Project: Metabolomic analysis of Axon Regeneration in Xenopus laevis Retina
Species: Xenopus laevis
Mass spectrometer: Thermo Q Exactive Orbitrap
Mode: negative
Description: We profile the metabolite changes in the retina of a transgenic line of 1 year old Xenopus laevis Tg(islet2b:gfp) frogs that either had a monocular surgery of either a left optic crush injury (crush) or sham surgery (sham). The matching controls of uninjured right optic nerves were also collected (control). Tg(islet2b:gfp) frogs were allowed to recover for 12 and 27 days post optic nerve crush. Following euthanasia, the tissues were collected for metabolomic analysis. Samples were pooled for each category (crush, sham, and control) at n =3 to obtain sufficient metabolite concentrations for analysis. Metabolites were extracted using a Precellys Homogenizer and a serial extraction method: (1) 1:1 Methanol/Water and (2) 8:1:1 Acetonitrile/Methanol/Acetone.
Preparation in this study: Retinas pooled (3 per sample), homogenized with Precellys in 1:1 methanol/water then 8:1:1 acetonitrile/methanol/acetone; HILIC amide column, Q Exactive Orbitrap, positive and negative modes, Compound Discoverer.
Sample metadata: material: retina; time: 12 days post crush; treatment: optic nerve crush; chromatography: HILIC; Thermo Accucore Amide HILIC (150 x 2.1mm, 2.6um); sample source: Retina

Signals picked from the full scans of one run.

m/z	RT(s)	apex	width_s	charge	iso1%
82.9706	59	3.0e5	4	-	-
161.8415	59	3.0e5	4	-	-
190.9569	59	2.6e5	4	1	6
257.8192	59	2.5e5	4	-	-
182.9962	59	2.5e5	4	-	-
164.0040	59	2.4e5	4	-	-
166.8323	59	2.4e5	4	-	-
190.9279	59	2.4e5	4	-	-
235.0834	59	2.4e5	4	-	-
255.8221	59	2.3e5	3	-	-
190.9999	59	2.3e5	4	-	-
170.8701	59	2.2e5	4	-	-
163.8386	59	2.2e5	4	-	-
180.9723	59	2.2e5	3	-	-
498.2799	59	2.1e5	4	1	21
289.7437	59	2.1e5	4	-	-
247.8097	59	2.1e5	4	-	-
287.7467	59	2.0e5	4	-	-
214.1345	59	2.0e5	4	-	-
243.8205	59	2.0e5	7	-	-
231.0707	59	1.9e5	3	-	-
186.1030	59	1.9e5	4	-	-
309.1015	59	1.8e5	6	1	15
241.7577	59	1.8e5	4	-	-
138.8591	59	1.8e5	4	-	-
211.0178	59	1.7e5	4	-	-
82.9528	59	1.6e5	4	-	-
137.0080	59	1.6e5	4	-	-
128.9585	59	1.5e5	5	-	-
185.8448	59	1.5e5	4	-	-
200.1188	59	1.5e5	4	-	-
182.8737	59	1.4e5	5	-	-
316.7392	59	1.4e5	4	-	-
122.9746	59	1.4e5	4	-	-
239.7601	59	1.3e5	4	-	-
484.2641	59	1.2e5	4	1	22
176.8166	59	1.2e5	4	-	-
228.7984	59	1.2e5	4	-	-
139.0061	59	1.1e5	4	-	-
438.2433	59	1.1e5	4	-	-
243.7551	59	1.1e5	6	-	-
172.9906	59	1.1e5	4	-	-
228.8457	59	1.0e5	4	-	-
160.0065	59	1.0e5	4	-	-
138.0046	59	9.9e4	4	-	-
249.8080	59	9.9e4	7	-	-
186.0449	59	9.8e4	4	-	-
159.8443	59	9.4e4	6	-	-
177.8441	59	9.2e4	4	-	-
269.1218	59	9.2e4	4	-	-
167.8359	59	8.8e4	5	-	-
245.9472	59	8.8e4	4	-	-
216.8215	59	8.4e4	7	-	-
473.2827	59	8.4e4	4	-	-
203.8439	59	8.3e4	4	-	-
179.8791	59	8.2e4	7	-	-
362.2374	59	8.2e4	4	-	-
327.2332	59	8.2e4	4	-	-
215.0728	59	8.2e4	4	-	-
353.2005	59	8.1e4	4	-	-
188.9857	59	8.1e4	4	-	-
189.9309	59	7.6e4	7	-	-
259.8162	59	7.5e4	9	-	-
490.0716	59	7.0e4	6	-	-
488.0747	59	6.8e4	4	-	-
489.2777	59	6.8e4	4	1	27
321.2106	59	6.8e4	4	-	-
283.1374	59	6.7e4	4	-	-
161.8490	59	6.6e4	4	-	-
163.8461	59	6.6e4	4	-	-
512.2956	59	6.3e4	4	-	-
133.9907	59	6.3e4	4	-	-
116.9272	59	6.1e4	7	-	-
291.7409	59	6.0e4	5	-	-
279.1636	59	5.9e4	4	-	-
353.2158	59	5.8e4	5	-	-
68.9944	59	5.7e4	4	-	-
87.0022	59	5.7e4	4	-	-
321.1741	59	5.6e4	4	-	-
180.8115	59	5.6e4	7	-	-
318.7373	59	5.6e4	9	-	-
298.9430	59	5.5e4	5	-	-
230.8427	59	5.5e4	5	-	-
187.0065	59	5.4e4	4	-	-
179.8411	59	5.3e4	5	-	-
190.0035	59	5.1e4	5	-	-
267.9530	59	5.1e4	4	-	-
360.2217	59	5.0e4	3	-	-
171.8310	59	4.9e4	5	-	-
217.0419	59	4.9e4	5	-	-
343.2280	59	4.8e4	5	-	-
337.2056	59	4.8e4	4	-	-
170.8325	59	4.8e4	8	-	-
172.8294	59	4.7e4	7	-	-
208.9340	59	4.7e4	6	-	-
236.0957	59	4.7e4	5	-	-
213.9634	59	4.6e4	4	-	-
201.0570	59	4.5e4	4	-	-
84.9499	59	4.5e4	4	-	-
367.2313	59	4.5e4	5	-	-
393.1129	59	4.4e4	7	-	-
359.2234	59	4.3e4	5	-	-
417.2109	59	4.2e4	7	-	-
264.1355	59	4.1e4	5	-	-
373.2387	59	4.0e4	8	-	-
168.8355	59	4.0e4	7	-	-
437.2216	59	3.9e4	8	-	-
255.1060	59	3.8e4	5	-	-
232.9316	59	3.7e4	7	-	-
251.0958	59	3.7e4	6	-	-
206.7887	59	3.7e4	4	-	-
256.0494	59	3.6e4	5	-	-
206.8541	59	3.6e4	8	-	-
117.0182	59	3.5e4	14	-	-
321.1026	59	3.5e4	6	-	-
595.3256	59	3.4e4	5	-	-
470.2484	59	3.2e4	10	-	-
249.9421	59	3.2e4	6	-	-
79.9557	59	3.1e4	5	-	-
323.1687	59	3.1e4	7	-	-
259.0010	59	3.1e4	7	-	-
307.1948	59	2.7e4	5	-	-
125.8719	59	2.7e4	9	-	-
300.0005	59	2.5e4	5	-	-
381.2319	59	2.5e4	7	-	-
194.0487	59	2.5e4	5	-	-
419.1800	59	2.4e4	8	-	-
379.0412	59	2.2e4	5	-	-
252.7775	59	2.2e4	6	-	-
87.7168	59	2.1e4	10	-	-
435.2059	59	2.1e4	8	-	-
397.2265	59	2.1e4	5	-	-
492.0688	59	2.0e4	10	-	-
87.7200	59	1.9e4	7	-	-
444.0874	59	1.8e4	12	-	-
91.8757	59	1.8e4	14	-	-
87.7187	59	1.5e4	10	-	-
310.1775	59	1.4e4	7	-	-
291.2002	59	1.4e4	13	-	-
138.8590	67	3.8e4	6	-	-
608.2901	67	1.3e4	10	-	-
222.8110	69	1.0e5	7	-	-
180.9725	69	8.3e4	5	-	-
84.9499	69	8.2e4	5	-	-
128.9586	69	7.8e4	7	-	-
195.8055	69	6.2e4	13	-	-
241.8234	69	5.9e4	6	-	-
248.9606	69	5.5e4	6	-	-
129.9748	69	5.0e4	3	-	-
116.9274	69	3.9e4	6	-	-
243.8205	69	3.7e4	6	-	-
190.9279	69	3.3e4	6	-	-
158.9778	69	3.0e4	6	-	-
137.0081	69	2.5e4	6	-	-
316.9480	69	2.3e4	7	-	-
216.8215	69	2.2e4	7	-	-
117.0182	69	1.7e4	7	-	-
104.9527	69	1.5e4	7	-	-
79.9557	69	1.3e4	9	-	-
103.9800	69	1.2e4	10	-	-
90.9937	69	1.2e4	10	-	-
224.8078	69	1.0e4	8	-	-
126.9347	70	1.3e4	6	-	-
434.2371	71	1.0e5	8	1	24
197.8025	71	8.0e4	8	-	-
197.8116	71	7.1e4	4	-	-
408.2215	71	3.9e4	9	1	25
185.0271	71	3.4e4	8	-	-
102.9556	71	3.3e4	14	-	-
423.2328	71	3.2e4	7	-	-
161.8490	71	2.3e4	7	-	-
865.5030	71	2.1e4	6	1	45
562.2692	71	1.6e4	13	-	-
222.0800	71	1.5e4	7	-	-
179.8791	71	1.4e4	6	-	-
124.9903	71	1.3e4	6	-	-
201.1221	71	1.2e4	9	-	-
249.1528	71	1.1e4	8	-	-
211.8304	71	1.1e4	7	-	-
157.8622	71	1.1e4	8	-	-
300.0967	71	1.0e4	7	-	-
332.0909	72	3.6e5	7	1	13
220.8139	72	3.5e5	7	-	-
218.8168	72	3.3e5	7	-	-
342.1195	72	2.7e5	9	1	17
196.8108	72	2.4e5	7	1	6
135.9700	72	1.9e5	7	-	-
362.2373	72	1.7e5	7	1	18
200.8049	72	1.5e5	8	-	-
388.2529	72	1.3e5	7	1	21
197.8031	72	1.1e5	6	-	-
214.1345	72	1.1e5	6	1	15
161.8415	72	1.0e5	7	-	-
138.8591	72	1.0e5	5	-	-
115.0025	72	9.8e4	4	-	-
110.9746	72	9.7e4	4	1	16
159.8686	72	9.5e4	7	-	-
231.0708	72	9.0e4	7	-	-
360.2216	72	8.9e4	6	1	21
255.8221	72	8.8e4	8	-	-
212.0560	72	8.7e4	5	1	11
257.8192	72	8.7e4	8	-	-
167.8359	72	8.5e4	4	-	-
195.8062	72	8.2e4	7	-	-
186.1030	72	8.1e4	8	1	16
206.0124	72	7.8e4	7	1	7
256.0495	72	7.7e4	7	-	-
159.8443	72	7.7e4	7	-	-
195.8158	72	7.1e4	7	-	-
187.0413	72	7.0e4	4	-	-
197.8123	72	6.9e4	6	-	-
244.0284	72	6.6e4	8	-	-
594.3222	72	5.5e4	9	-	-
207.0117	72	5.5e4	8	-	-
293.1794	72	5.4e4	13	-	-
199.7996	72	5.2e4	5	-	-
169.8328	72	5.0e4	7	-	-
107.9926	72	5.0e4	7	-	-
138.0046	72	4.8e4	6	-	-
87.0022	72	4.7e4	4	-	-
410.2373	72	4.3e4	7	1	23
380.0756	72	4.1e4	4	-	-
199.8093	72	3.8e4	5	-	-
197.8138	72	3.6e4	6	-	-
182.8737	72	3.6e4	7	-	-
259.8163	72	3.4e4	7	-	-
209.9895	72	3.1e4	7	-	-
172.0833	72	3.0e4	7	-	-
622.3057	72	3.0e4	8	1	27
171.8312	72	2.9e4	5	-	-
390.2686	72	2.9e4	8	1	29
718.3482	72	2.8e4	12	1	59
133.9907	72	2.8e4	7	-	-
226.9782	72	2.7e4	8	-	-
381.1602	72	2.7e4	8	-	-
258.0467	72	2.4e4	6	-	-
386.2373	72	2.2e4	7	-	-
165.0184	72	2.2e4	8	-	-
488.0744	72	2.1e4	8	-	-
260.1405	72	2.1e4	6	-	-
170.8325	72	2.1e4	7	-	-
321.1027	72	2.1e4	8	-	-
208.9853	72	2.0e4	9	-	-
236.0958	72	2.0e4	8	-	-
232.1089	72	1.9e4	7	-	-
250.1117	72	1.8e4	8	-	-
89.0231	72	1.7e4	6	-	-
187.0176	72	1.6e4	7	-	-
199.8110	72	1.6e4	10	-	-
270.7511	72	1.6e4	18	-	-
246.1248	72	1.6e4	7	-	-
305.9634	72	1.5e4	5	-	-
206.8397	72	1.5e4	7	-	-
199.0065	72	1.5e4	7	-	-
88.0027	72	1.4e4	5	-	-
171.8301	72	1.4e4	8	-	-
121.0032	72	1.4e4	9	-	-
328.1281	72	1.4e4	7	-	-
195.8834	72	1.4e4	6	-	-
245.7523	72	1.4e4	8	-	-
405.3596	72	1.3e4	7	-	-
173.8282	72	1.2e4	6	-	-
159.9936	72	1.2e4	6	-	-
436.2528	72	1.2e4	7	-	-
254.9816	72	1.2e4	10	-	-
636.3213	72	1.1e4	9	-	-
445.1286	72	1.1e4	10	-	-
382.0727	72	1.1e4	6	-	-
383.1575	72	1.1e4	9	-	-
277.1843	72	1.0e4	9	-	-
198.0402	73	4.5e4	8	-	-
172.0917	73	1.6e4	9	-	-
110.9745	75	6.2e4	7	-	-
190.9277	79	4.4e5	4	1	3
159.8685	79	3.9e5	4	-	-
170.8700	79	3.5e5	4	-	-
136.8609	79	2.8e5	5	-	-
138.8591	79	2.8e5	4	-	-
80.9735	79	2.6e5	4	-	-
172.8670	79	2.0e5	4	-	-
158.8458	79	1.8e5	6	-	-
246.8049	79	1.8e5	4	-	-
244.8066	79	1.7e5	4	-	-
123.9009	79	1.6e5	4	-	-
180.8988	79	1.5e5	4	-	-
185.8650	79	1.4e5	4	-	-
197.8892	79	1.3e5	4	-	-
230.7660	79	1.3e5	4	-	-
232.7635	79	1.2e5	8	-	-
227.7935	79	1.1e5	4	-	-
255.7704	79	1.1e5	4	-	-
146.9376	79	1.0e5	4	-	-
166.8323	79	1.0e5	6	-	-
253.7725	79	9.8e4	4	-	-
186.1030	79	9.2e4	4	-	-
186.0013	79	9.2e4	4	-	-
234.7613	79	8.7e4	7	-	-
200.1187	79	7.7e4	4	-	-
247.8096	79	7.0e4	5	-	-
125.8991	79	6.9e4	4	-	-
159.8777	79	6.9e4	4	-	-
180.9722	79	6.4e4	4	-	-
126.8799	79	6.3e4	4	-	-
248.8021	79	5.8e4	4	-	-
257.7679	79	5.6e4	4	-	-
189.9308	79	5.3e4	4	-	-
183.8476	79	5.1e4	6	-	-
129.9747	79	5.0e4	4	-	-
142.8956	79	5.0e4	4	-	-
146.9073	79	5.0e4	4	-	-
210.8668	79	5.0e4	4	-	-
336.8587	79	4.5e4	6	-	-
212.8841	79	4.4e4	4	-	-
161.8748	79	4.4e4	4	-	-
121.9120	79	4.4e4	4	-	-
235.9258	79	4.3e4	4	-	-
207.9180	79	4.2e4	3	-	-
305.9633	79	4.0e4	4	-	-
248.9602	79	3.9e4	4	-	-
128.8769	79	3.9e4	5	-	-
182.8959	79	3.8e4	5	-	-
143.8641	79	3.8e4	4	-	-
199.8862	79	3.7e4	4	-	-
105.9592	79	3.6e4	5	-	-
224.9084	79	3.5e4	4	-	-
307.9607	79	3.4e4	4	-	-
249.8079	79	3.3e4	4	-	-
174.8641	79	3.1e4	5	-	-
236.7585	79	3.1e4	7	-	-
125.8979	79	3.1e4	5	-	-
165.9021	79	3.0e4	5	-	-
146.9649	79	3.0e4	4	-	-
315.7340	79	2.9e4	4	-	-
185.8447	79	2.8e4	7	-	-
186.8969	79	2.7e4	3	-	-
148.9055	79	2.7e4	4	-	-
118.0134	79	2.6e4	6	-	-
312.7312	79	2.5e4	4	-	-
313.7363	79	2.3e4	5	-	-
188.9324	79	2.3e4	5	-	-
215.8680	79	2.2e4	5	-	-
127.8962	79	2.2e4	4	-	-
316.9478	79	2.1e4	5	-	-
326.8298	79	2.0e4	5	-	-
179.8830	79	2.0e4	6	-	-
316.8011	79	2.0e4	5	-	-
314.7288	79	1.9e4	4	-	-
180.8115	79	1.9e4	5	-	-
161.8643	79	1.9e4	4	-	-
168.8746	79	1.9e4	5	-	-
308.7694	79	1.8e4	4	-	-
267.8131	79	1.8e4	5	-	-
215.1378	79	1.8e4	4	-	-
264.1354	79	1.8e4	4	-	-
156.8726	79	1.8e4	4	-	-
189.8643	79	1.7e4	4	-	-
232.1088	79	1.7e4	4	-	-
144.8926	79	1.7e4	4	-	-
168.8354	79	1.6e4	5	-	-
201.8211	79	1.6e4	5	-	-
306.7723	79	1.6e4	5	-	-
310.7333	79	1.6e4	4	-	-
179.9019	79	1.5e4	5	-	-
269.8115	79	1.5e4	6	-	-
187.8649	79	1.5e4	5	-	-
153.8990	79	1.5e4	4	-	-
152.9245	79	1.5e4	5	-	-
108.9344	79	1.4e4	5	-	-
217.8651	79	1.4e4	4	-	-
237.8860	79	1.4e4	5	-	-
391.1890	79	1.3e4	16	-	-
144.8939	79	1.3e4	6	-	-
157.8621	79	1.3e4	5	-	-
193.8764	79	1.3e4	7	-	-
318.7982	79	1.3e4	6	-	-
167.9002	79	1.3e4	5	-	-
267.7481	79	1.3e4	6	-	-
276.7789	79	1.3e4	5	-	-
316.7266	79	1.3e4	4	-	-
317.7317	79	1.3e4	4	-	-
309.9584	79	1.3e4	7	-	-
278.7770	79	1.2e4	4	-	-
229.7907	79	1.2e4	8	-	-
259.7659	79	1.1e4	4	-	-
199.8229	79	1.1e4	6	-	-
154.9226	79	1.1e4	6	-	-
298.7405	79	1.0e4	7	-	-
114.0162	80	4.6e4	5	-	-
336.0779	80	1.3e4	6	-	-
111.0188	80	1.1e4	5	-	-
138.8590	82	1.2e5	5	-	-
136.8621	83	2.8e5	5	-	-
193.8150	86	4.2e5	4	-	-
241.8987	86	2.6e5	7	1	3
185.8651	86	1.7e5	7	-	-
212.8843	86	8.1e4	6	-	-
186.8971	86	4.7e4	6	-	-
249.8489	86	2.2e4	6	-	-
239.9034	86	1.4e4	8	-	-
188.8942	86	1.1e4	6	-	-
